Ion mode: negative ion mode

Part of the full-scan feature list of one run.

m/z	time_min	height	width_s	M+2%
636.124	6.80	1.7e2	8	-
384.142	6.80	1.2e2	6	-
500.151	6.80	8.5e1	4	-
473.143	6.80	7.7e1	8	-
222.051	6.82	1.8e2	4	-
237.073	6.82	1.4e2	6	-
295.011	6.84	1.3e2	6	-
384.145	6.84	1.1e2	8	-
339.013	6.84	3.8e1	4	-
479.248	6.85	4.7e1	6	-
517.262	6.94	2.0e2	8	-
159.893	7.06	4.5e1	51	-
162.892	7.09	7.4e1	140	-
158.891	7.18	4.3e1	79	-
575.300	7.24	3.7e1	11	-
164.893	7.30	4.5e1	178	-
707.343	7.35	1.5e2	12	-
162.890	7.35	6.3e1	11	-
693.332	7.35	5.8e1	8	-
242.173	7.40	5.3e1	10	-
122.969	7.52	4.7e1	96	-
156.893	7.52	3.7e1	65	-
735.330	7.55	6.0e1	11	-
159.893	7.58	4.1e1	88	-
735.344	7.60	7.2e1	12	-
689.331	7.62	7.1e1	12	-
161.892	7.77	3.6e1	36	-
115.920	7.98	3.2e1	36	-
475.107	7.99	5.9e1	9	-
531.277	8.01	8.1e1	15	-
563.102	8.13	7.3e1	12	-
517.096	8.15	3.8e1	17	-
721.358	8.25	3.8e1	7	-
156.895	8.33	3.4e1	53	-
721.363	8.38	5.5e1	8	-
200.890	8.40	4.5e1	33	-
146.898	8.40	3.5e1	172	-
649.136	8.62	3.5e1	7	-
122.971	8.81	3.1e1	10	-
161.892	8.89	3.3e1	86	-
